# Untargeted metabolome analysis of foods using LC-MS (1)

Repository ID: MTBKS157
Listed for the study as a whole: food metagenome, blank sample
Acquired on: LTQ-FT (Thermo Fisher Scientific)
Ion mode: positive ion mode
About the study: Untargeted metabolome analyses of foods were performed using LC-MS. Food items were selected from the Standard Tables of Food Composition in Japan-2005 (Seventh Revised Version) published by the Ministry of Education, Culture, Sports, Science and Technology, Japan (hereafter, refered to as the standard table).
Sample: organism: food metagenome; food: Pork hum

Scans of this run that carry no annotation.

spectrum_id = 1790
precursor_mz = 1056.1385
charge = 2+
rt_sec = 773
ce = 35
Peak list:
1999.8168 18
1997.3884 9
1996.1721 7
1995.0917 8
1993.3849 100
1992.3590 47
1986.6300 16
1984.3835 32
1982.7117 26
1966.8680 35
1964.4017 11
1963.1863 6
1955.7029 12
1948.4373 22
1946.4398 9
1932.8444 33
1927.4484 12
1914.5734 9
1908.7543 15
1889.2302 10
1866.1808 24
1838.4948 41

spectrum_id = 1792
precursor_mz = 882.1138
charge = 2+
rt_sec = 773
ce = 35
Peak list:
1742.8567 11
1736.1394 6
1714.2738 3
1709.1110 30
1701.6146 11
1676.1666 7
1640.2689 5
1540.8951 4
1458.4161 6
1209.4976 3
835.4005 20
707.8030 28
691.4799 14
669.3074 7
639.6710 3
638.2651 8
614.8232 17
534.2155 100
533.2209 15
516.2468 7
371.0944 34
267.0285 5

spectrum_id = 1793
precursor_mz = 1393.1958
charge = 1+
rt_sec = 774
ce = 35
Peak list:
1045.4475 8
1044.7506 100
926.4132 5
697.0131 46
560.6249 6

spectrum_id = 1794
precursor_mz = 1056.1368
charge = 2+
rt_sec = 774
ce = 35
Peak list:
1997.6324 5
1996.8391 100
1995.3656 8
1994.1251 8
1993.1393 7
1992.2213 22
1987.2239 14
1978.5865 6
1975.6985 8
1973.4379 14
1971.9271 48
1970.7552 16
1969.1393 16
1964.3639 5
1960.9413 5
1950.4366 10
1948.0297 10
1941.2712 9
1937.1088 8
1929.4432 8
1895.5735 64
1794.4114 6

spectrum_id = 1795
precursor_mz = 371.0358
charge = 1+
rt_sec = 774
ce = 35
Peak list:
359.3241 1
345.3058 1
234.9335 100
216.9948 3
158.9897 32
120.9104 6
118.9126 3

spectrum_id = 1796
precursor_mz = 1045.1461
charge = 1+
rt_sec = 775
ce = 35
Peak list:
862.4374 27
779.0508 7
699.3326 100
698.0906 94

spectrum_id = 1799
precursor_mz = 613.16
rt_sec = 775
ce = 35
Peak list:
595.2161 26
538.3266 2
484.2418 100
466.3198 6
409.2266 3
355.1281 63

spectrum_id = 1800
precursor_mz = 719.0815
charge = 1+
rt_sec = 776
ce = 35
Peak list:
582.9445 1
506.7109 1
372.1861 11
371.0570 100
234.9957 2

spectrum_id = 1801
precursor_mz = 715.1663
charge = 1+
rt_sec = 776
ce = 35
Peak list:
371.1302 100
367.2139 7
366.2731 2
234.9689 2

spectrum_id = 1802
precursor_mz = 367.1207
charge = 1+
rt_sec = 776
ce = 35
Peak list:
294.3499 2
205.9875 1
205.0917 100

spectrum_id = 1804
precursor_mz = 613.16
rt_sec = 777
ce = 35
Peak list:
595.3067 21
538.0993 4
484.2534 100
466.1548 2
409.2534 2
355.0936 65
337.2332 1

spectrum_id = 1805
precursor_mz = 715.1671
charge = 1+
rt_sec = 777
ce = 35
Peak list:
371.0917 100
367.2601 5
235.0196 2

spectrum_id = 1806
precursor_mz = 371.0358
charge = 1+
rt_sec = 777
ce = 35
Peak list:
359.2980 1
353.3297 2
328.2675 1
235.0078 100
216.7925 3
158.9195 33
120.8396 5

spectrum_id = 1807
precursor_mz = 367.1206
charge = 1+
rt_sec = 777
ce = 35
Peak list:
206.0150 3
205.0051 100

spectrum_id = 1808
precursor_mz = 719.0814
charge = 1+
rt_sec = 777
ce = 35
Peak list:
372.1552 15
371.1155 100
234.9585 3

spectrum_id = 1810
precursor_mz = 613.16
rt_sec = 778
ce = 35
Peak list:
595.2276 21
538.0737 3
484.2259 100
466.1858 6
409.1385 4
355.1356 60

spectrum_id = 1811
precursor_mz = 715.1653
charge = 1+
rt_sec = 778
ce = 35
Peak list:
371.0835 100
367.2104 5
366.2057 3
235.0174 2

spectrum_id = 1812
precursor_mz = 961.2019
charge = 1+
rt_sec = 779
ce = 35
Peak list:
832.1113 5
613.1409 100
595.0571 4
484.2126 18
466.5320 3
355.1797 10

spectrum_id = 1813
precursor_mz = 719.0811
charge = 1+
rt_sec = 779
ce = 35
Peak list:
507.0104 1
372.1205 14
371.0794 100
234.8720 3

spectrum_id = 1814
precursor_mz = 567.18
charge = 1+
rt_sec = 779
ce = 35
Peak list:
557.5508 1
549.0656 2
535.5253 1
450.4307 1
430.7333 2
348.9819 100

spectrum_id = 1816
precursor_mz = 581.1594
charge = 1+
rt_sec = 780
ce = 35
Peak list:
562.9182 3
561.3246 2
547.7524 2
545.1314 1
418.4019 2
409.1717 2
367.1154 2
349.0838 100
233.1472 2

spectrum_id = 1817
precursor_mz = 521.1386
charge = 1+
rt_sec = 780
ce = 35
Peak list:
414.9889 3
348.9495 100
232.9568 1

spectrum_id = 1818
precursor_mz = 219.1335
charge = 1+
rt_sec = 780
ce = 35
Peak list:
201.1191 100
190.9282 2
173.2074 1
155.9626 2
119.9816 10
71.9385 9

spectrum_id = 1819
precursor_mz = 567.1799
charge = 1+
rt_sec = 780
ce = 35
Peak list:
557.6953 2
549.1415 1
521.4854 1
468.4271 2
348.9744 100
232.9382 2
219.0390 1

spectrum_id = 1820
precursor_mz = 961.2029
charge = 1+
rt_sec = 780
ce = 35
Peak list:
942.7641 1
832.0850 5
613.1915 100
595.2144 8
484.2110 14
466.2288 2
409.0505 1
355.1686 13

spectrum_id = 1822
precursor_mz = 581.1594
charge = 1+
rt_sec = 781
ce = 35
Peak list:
482.4221 1
409.0681 4
349.0496 100
233.1465 3

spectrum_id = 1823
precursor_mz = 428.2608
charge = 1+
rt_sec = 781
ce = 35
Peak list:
412.3627 2
411.3882 100
410.3532 25
394.3835 14
393.4313 11
392.6790 3
386.3369 1
371.4013 2
368.3347 4
366.2722 2
324.0777 5
314.3109 4
284.2897 2
274.1466 4
254.0933 10
225.9284 4
215.0643 9
197.9929 2
197.0772 2
175.1598 18
158.0496 1
155.0144 3

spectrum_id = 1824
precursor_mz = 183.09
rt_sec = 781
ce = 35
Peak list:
164.9159 100
146.8568 51
141.9103 1
128.9378 10

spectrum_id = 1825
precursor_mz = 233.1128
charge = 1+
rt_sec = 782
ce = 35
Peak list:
223.8772 4
215.0927 100
204.7947 60
197.0370 1
177.1930 2
173.0292 4
134.0019 75
114.1328 1
96.8992 3

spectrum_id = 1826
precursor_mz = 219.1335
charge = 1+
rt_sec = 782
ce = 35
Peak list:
201.0306 100
173.0257 2
156.0260 2
120.0326 9
71.9055 9

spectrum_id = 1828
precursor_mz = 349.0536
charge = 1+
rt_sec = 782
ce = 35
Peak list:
330.9691 1
232.9436 21
137.0097 100
118.9221 11
109.9042 3

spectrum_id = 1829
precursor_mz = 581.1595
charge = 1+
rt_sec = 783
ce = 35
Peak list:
418.1935 2
409.1327 4
399.0581 1
348.9711 100
233.0386 4

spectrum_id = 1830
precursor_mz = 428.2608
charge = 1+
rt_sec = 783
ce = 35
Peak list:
412.3922 2
411.3107 100
410.4539 24
394.3269 10
393.3216 14
392.3105 2
386.2665 1
382.3583 2
371.3546 2
368.3028 5
366.3875 3
324.1961 2
314.1682 2
295.2869 1
271.1650 2
254.0916 11
225.9525 4
215.1196 9
198.2328 2
175.1353 18
169.1722 1
154.9445 6

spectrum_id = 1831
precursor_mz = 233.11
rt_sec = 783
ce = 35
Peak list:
215.0874 37
204.8461 31
204.0084 7
199.8816 1
187.0121 2
133.9870 38
117.9756 1
96.9748 4
71.9592 100

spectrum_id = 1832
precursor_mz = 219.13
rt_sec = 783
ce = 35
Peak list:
202.0670 2
201.0331 100
190.7838 3
173.0075 2
156.0380 2
120.0284 6
89.9063 1
71.9616 9

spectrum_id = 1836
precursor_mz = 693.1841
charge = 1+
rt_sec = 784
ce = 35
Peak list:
675.4037 2
656.9185 3
643.9279 3
577.4370 2
542.9428 2
531.0733 3
530.3904 9
529.5113 7
511.1073 2
510.2248 10
509.2062 6
499.2349 1
478.2280 1
369.1487 2
367.1462 4
348.9918 100
345.2144 2
343.9623 6

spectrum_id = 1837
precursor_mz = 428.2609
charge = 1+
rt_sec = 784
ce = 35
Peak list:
412.3776 2
411.3589 100
410.3093 18
394.3415 10
393.2727 12
383.3823 2
382.3507 2
371.2428 2
368.3103 6
366.4082 5
354.3470 2
324.2317 2
314.2917 6
274.2644 3
271.0581 2
257.1559 1
254.1130 10
226.0440 5
215.1249 10
175.1478 20
158.0636 1
154.9388 4

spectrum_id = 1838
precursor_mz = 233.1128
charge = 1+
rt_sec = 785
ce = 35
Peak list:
216.0142 1
214.9853 31
204.9467 22
172.8535 2
169.0672 2
157.1853 2
133.9512 22
96.9843 1
71.9530 100

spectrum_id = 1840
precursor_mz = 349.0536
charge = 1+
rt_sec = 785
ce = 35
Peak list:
233.0374 28
136.9694 100
119.0235 9
109.9190 2

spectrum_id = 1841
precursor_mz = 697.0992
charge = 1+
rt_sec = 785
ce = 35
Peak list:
678.2432 1
561.0797 20
560.0795 1
484.7921 13
372.0303 1
371.2425 1
349.0199 100
232.9940 3

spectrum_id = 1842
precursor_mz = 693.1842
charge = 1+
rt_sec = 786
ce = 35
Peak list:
680.5388 1
675.1232 4
657.0181 4
626.4731 2
594.8061 3
577.6917 4
557.0648 5
543.1221 7
542.3724 4
541.1728 2
533.3956 2
531.1683 3
530.3146 15
529.3836 3
510.8406 4
510.0720 6
369.1773 3
368.2606 2
367.1899 7
348.9516 100
344.3081 2
233.0865 2

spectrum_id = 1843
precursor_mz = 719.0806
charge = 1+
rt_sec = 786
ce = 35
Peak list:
621.2331 1
583.0298 2
561.3104 1
507.1089 1
394.1876 1
393.3986 2
374.0344 2
371.0951 100
235.0793 3

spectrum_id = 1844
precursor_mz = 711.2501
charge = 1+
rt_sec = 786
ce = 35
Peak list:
694.6685 26
693.2676 39
683.3377 6
635.6896 3
563.5415 12
558.1552 3
529.1429 25
499.0676 2
387.9238 20
373.0244 15
367.2198 100
363.2036 5
362.2962 7
338.9195 5
227.1973 15

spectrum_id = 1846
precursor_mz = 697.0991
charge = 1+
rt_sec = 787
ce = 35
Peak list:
679.4518 1
560.9373 21
484.8509 13
484.1329 2
372.1514 1
371.0750 2
348.9900 100
348.3217 11
233.0450 2

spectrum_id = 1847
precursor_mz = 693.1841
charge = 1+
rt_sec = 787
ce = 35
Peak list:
675.4344 1
674.2412 2
663.5344 2
657.1691 4
643.9182 2
611.5248 2
594.9887 2
577.6113 2
543.1964 5
542.3763 6
531.2499 5
530.3195 15
529.3983 6
511.3400 4
510.2684 7
509.0873 4
448.5239 1
441.3755 2
368.3400 4
367.2358 5
349.0110 100
344.3799 2

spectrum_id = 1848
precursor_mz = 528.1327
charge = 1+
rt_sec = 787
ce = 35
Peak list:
519.0875 2
516.7246 1
510.3732 2
509.4180 4
492.2774 1
467.2363 4
407.1783 1
377.0121 100
367.2471 36
366.2438 3
365.2520 7
359.0397 2
347.1617 12
345.9861 2
305.1086 1
284.0543 3
283.1768 1
265.0663 2
213.0259 24
205.0845 4
183.0555 2
152.0344 19

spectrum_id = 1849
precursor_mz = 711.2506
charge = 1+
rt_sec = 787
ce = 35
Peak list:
693.5098 19
692.5638 6
621.1866 13
613.0866 6
559.9879 4
450.5059 5
372.4088 5
367.2314 100
363.1043 8

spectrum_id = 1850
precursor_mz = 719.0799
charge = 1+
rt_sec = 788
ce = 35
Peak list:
629.2747 2
582.9625 1
393.2794 1
371.0719 100
234.8467 3

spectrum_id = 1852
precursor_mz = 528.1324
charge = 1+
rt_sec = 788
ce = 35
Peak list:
516.5109 1
510.1747 3
509.3737 2
491.8380 1
474.1972 1
467.2996 4
452.5468 2
377.1032 100
376.4576 9
367.2661 28
366.3790 3
365.1680 3
359.1185 3
347.2540 12
284.1322 2
212.9927 29
183.0228 1
151.9339 19

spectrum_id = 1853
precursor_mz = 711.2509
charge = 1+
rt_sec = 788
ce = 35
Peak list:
694.3196 5
693.1644 9
690.9733 1
677.5252 2
675.2742 2
672.9426 3
636.1849 7
613.3057 3
612.6729 4
596.5541 2
575.0148 6
560.2966 6
528.9050 6
518.8859 6
509.3484 3
429.2750 3
424.1096 4
403.2937 4
371.0916 2
367.2289 100
362.0081 5
229.2724 2

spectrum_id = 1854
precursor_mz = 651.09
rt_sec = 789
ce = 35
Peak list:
633.2294 8
553.0484 3
522.1736 2
500.0494 100
482.1099 3
368.1598 1
305.9984 20
288.1174 2

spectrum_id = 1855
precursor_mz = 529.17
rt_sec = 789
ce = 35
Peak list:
511.3087 4
501.3051 2
491.0621 2
437.3694 1
414.2416 1
378.0416 18
377.0322 9
368.2811 7
367.2003 100
360.9289 1
348.0324 2
347.1575 26
212.9452 3
205.0640 5
153.0158 2
152.1283 3

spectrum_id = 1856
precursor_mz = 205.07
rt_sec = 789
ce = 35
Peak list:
196.0841 19
186.9884 100
136.8764 57
90.8947 22
71.9296 18

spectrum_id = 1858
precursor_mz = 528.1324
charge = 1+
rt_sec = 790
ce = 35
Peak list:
509.2249 2
474.5038 1
467.4330 2
437.4309 2
376.9724 100
367.2776 17
366.6505 2
365.1464 4
358.9744 2
347.0989 7
283.9045 1
212.9532 26
205.1548 1
195.1037 1
182.9904 1
152.0090 17

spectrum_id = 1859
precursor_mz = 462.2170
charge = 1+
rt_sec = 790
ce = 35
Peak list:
444.2924 4
349.0773 2
344.9382 35
344.2399 2
333.2054 1
182.9696 100
164.9104 6
146.9431 3
146.1742 2

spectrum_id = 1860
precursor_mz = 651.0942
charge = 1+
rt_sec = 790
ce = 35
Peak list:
641.8069 1
633.2337 6
553.1714 3
522.0297 3
500.1945 100
482.0354 5
306.0503 28

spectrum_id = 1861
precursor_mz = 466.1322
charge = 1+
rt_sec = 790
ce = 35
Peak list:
456.9203 2
448.1867 2
433.6708 2
432.1612 2
406.3755 1
348.9598 100
227.2890 1

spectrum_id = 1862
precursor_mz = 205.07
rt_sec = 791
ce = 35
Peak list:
196.0447 100
187.1209 96
126.7905 10
71.9249 68

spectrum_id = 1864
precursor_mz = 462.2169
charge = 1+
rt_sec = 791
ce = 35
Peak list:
444.1283 5
424.2663 1
349.0077 1
347.4132 1
344.8091 37
183.0330 100
165.1187 4
146.8480 5

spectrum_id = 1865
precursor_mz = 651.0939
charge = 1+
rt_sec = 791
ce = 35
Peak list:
633.0680 4
553.0593 1
500.1032 100
482.0812 9
386.1666 2
306.1256 30
288.1284 2

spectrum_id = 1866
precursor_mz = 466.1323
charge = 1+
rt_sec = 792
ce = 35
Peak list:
448.2843 3
447.1542 2
348.9612 100
136.9826 2

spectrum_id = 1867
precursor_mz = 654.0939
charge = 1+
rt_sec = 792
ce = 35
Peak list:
636.2559 61
556.1274 16
542.1045 7
518.8025 10
503.1447 28
502.1904 5
501.1130 59
485.0937 13
483.0977 9
470.9916 5
421.2178 13
403.0808 13
394.2990 6
392.9991 6
369.1567 4
330.1248 100
325.2770 4
310.1859 5
308.0352 5
307.0160 29
305.7200 4
288.9626 7

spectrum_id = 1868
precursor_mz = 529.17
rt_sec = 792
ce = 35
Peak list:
520.2786 1
519.4039 1
516.0745 1
512.2483 1
511.1555 1
495.6542 1
423.2795 2
378.0725 19
377.0358 9
368.2659 4
367.2786 100
366.6579 8
348.2711 1
347.1986 27
213.0542 5
205.0733 5
151.9916 3
